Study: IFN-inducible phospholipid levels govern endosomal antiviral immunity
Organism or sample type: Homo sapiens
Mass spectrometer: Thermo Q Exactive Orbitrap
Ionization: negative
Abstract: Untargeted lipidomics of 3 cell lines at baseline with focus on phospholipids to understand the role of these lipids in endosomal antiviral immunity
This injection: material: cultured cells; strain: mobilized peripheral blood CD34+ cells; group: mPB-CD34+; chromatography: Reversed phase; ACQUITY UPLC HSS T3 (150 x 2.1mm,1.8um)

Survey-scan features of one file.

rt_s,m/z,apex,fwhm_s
787,563.401,1.1e4,56
787,226.954,1.1e4,39
787,224.933,9.7e3,11
787,219.876,9.6e3,29
787,588.330,9.3e3,13
787,311.137,7.7e3,11
788,956.644,2.0e4,24
788,822.530,1.7e4,22
788,898.580,1.3e4,18
788,1465.974,1.1e4,15
788,240.872,8.8e3,20
789,752.529,3.4e4,14
789,295.139,1.3e4,190
789,465.130,1.2e4,38
789,615.542,9.5e3,39
791,870.549,2.2e4,25
791,797.514,1.2e4,56
791,874.712,1.1e4,15
791,240.926,1.0e4,48
791,924.598,9.9e3,11
792,666.608,3.0e4,11
792,680.623,1.6e4,8
792,522.325,1.1e4,59
792,217.040,1.0e4,13
794,833.510,2.6e4,18
794,892.477,1.2e4,13
794,249.154,1.1e4,18
794,242.967,1.1e4,41
795,811.529,1.9e4,18
795,831.590,1.6e4,41
795,780.476,1.3e4,8
795,723.454,1.1e4,22
795,211.171,9.4e3,20
796,790.504,3.7e4,13
796,804.521,3.7e4,14
796,785.513,3.3e4,13
796,763.602,1.4e4,11
796,703.418,8.7e3,15
798,816.524,2.0e4,27
798,288.949,1.2e4,35
798,224.933,1.1e4,46
798,567.394,9.6e3,7
799,750.586,2.4e4,20
799,176.826,1.2e4,109
801,681.535,3.6e4,10
801,393.376,2.0e4,6
801,808.631,1.3e4,22
801,746.490,1.1e4,10
801,270.217,1.1e4,49
801,919.604,1.0e4,25
801,355.113,8.6e3,14
802,559.310,1.1e4,28
802,295.229,9.4e3,14
803,419.322,3.2e4,312
803,174.829,3.1e4,176
803,877.535,1.9e4,28
803,289.947,1.0e4,15
803,835.620,1.0e4,8
803,478.152,1.0e4,32
805,855.558,1.5e4,31
805,162.934,1.4e4,273
805,223.935,1.1e4,68
805,212.939,9.9e3,53
805,225.150,9.9e3,27
805,184.961,9.4e3,27
805,163.840,8.8e3,13
806,395.268,1.7e4,277
806,860.548,1.6e4,29
806,709.613,1.5e4,10
806,699.444,1.0e4,8
806,797.515,9.2e3,10
806,171.834,8.4e3,11
808,1205.963,1.0e4,20
808,204.925,9.4e3,14
809,572.484,2.5e4,6
809,435.347,1.7e4,6
809,225.927,1.2e4,18
809,692.623,1.1e4,6
809,587.510,1.1e4,32
809,1105.972,1.0e4,22
810,807.631,2.9e4,227
810,728.527,1.3e4,18
810,495.141,1.2e4,56
810,853.619,9.9e3,21
810,537.325,9.3e3,11
812,897.604,2.3e4,36
812,682.537,1.2e4,6
812,387.116,1.2e4,63
812,453.306,1.1e4,78
812,203.024,9.0e3,11
813,818.577,2.9e4,20
813,962.615,1.5e4,35
815,1014.681,8.0e3,10
816,838.600,3.6e4,27
816,844.566,1.3e4,39
816,898.609,1.3e4,25
816,353.218,1.2e4,105
816,233.931,1.1e4,42
816,254.222,1.0e4,31
816,527.292,9.9e3,27
817,393.286,2.1e4,178
817,937.598,1.2e4,20
817,173.082,8.4e3,20
819,882.622,2.1e4,35
819,1379.997,1.1e4,38
819,197.118,1.1e4,14
819,455.252,1.0e4,109
819,342.200,1.0e4,18
819,835.620,9.9e3,8
819,483.330,8.0e3,31
820,812.585,2.3e4,28
820,874.563,1.4e4,27
820,420.325,1.2e4,38
820,920.644,1.1e4,22
820,856.560,9.6e3,13
820,465.130,7.9e3,21
822,906.628,2.7e4,38
822,852.616,1.4e4,34
822,920.606,1.2e4,14
822,948.599,1.2e4,32
822,933.523,1.2e4,13
822,607.367,1.1e4,18
822,178.880,1.1e4,107
822,355.113,9.9e3,28
822,238.933,9.0e3,17
822,162.019,8.5e3,14
823,824.503,3.7e4,13
823,936.500,2.4e4,15
823,916.534,2.4e4,15
823,866.468,1.5e4,11
823,850.505,1.4e4,15
823,919.507,1.0e4,14
823,213.016,1.0e4,17
823,909.479,9.9e3,10
823,208.950,9.3e3,15
823,596.375,9.3e3,11
823,864.521,9.0e3,10
824,902.518,1.3e4,8
824,203.033,1.2e4,66
824,930.549,1.2e4,8
824,703.417,8.5e3,21
826,936.600,2.9e4,42
826,698.517,1.8e4,17
826,850.553,1.3e4,14
826,403.308,1.3e4,128
826,234.930,9.8e3,22
826,208.940,8.4e3,10
826,996.671,8.3e3,11
827,867.497,1.2e4,11
827,746.491,1.0e4,20
827,302.964,9.0e3,8
829,922.582,1.5e4,52
829,651.342,7.5e3,13
830,709.566,1.7e4,7
830,760.623,1.5e4,221
830,980.684,1.1e4,68
830,478.152,1.0e4,10
830,311.189,7.7e3,7
831,932.644,1.4e4,34
831,230.932,9.1e3,17
833,699.442,9.7e3,14
833,289.947,9.4e3,27
834,176.826,8.7e3,21
836,282.245,1.1e4,67
836,537.325,1.1e4,21
836,725.535,9.9e3,21
836,744.396,9.9e3,24
837,214.190,1.2e4,49
837,404.106,9.5e3,21
838,160.939,3.6e4,312
838,708.655,2.3e4,8
838,211.171,8.9e3,46
840,805.540,3.1e4,25
840,801.506,3.0e4,21
840,784.515,2.4e4,18
840,779.524,1.8e4,20
840,295.139,1.1e4,25
840,469.268,9.1e3,54
841,798.531,2.2e4,18
841,800.502,1.6e4,20
841,492.167,1.2e4,10
841,180.973,1.0e4,18
841,451.311,1.0e4,34
841,855.560,8.5e3,14
843,820.566,2.6e4,27
843,669.571,1.3e4,8
843,892.533,1.0e4,14
843,325.166,9.7e3,13
844,898.582,3.4e4,25
844,887.587,3.4e4,31
844,690.511,2.9e4,20
844,811.534,2.9e4,28
844,709.566,1.4e4,32
844,697.387,1.3e4,43
845,807.589,2.0e4,27
845,921.718,2.0e4,220
845,915.572,1.4e4,34
845,422.082,1.1e4,46
845,353.202,1.1e4,60
845,932.564,1.1e4,24
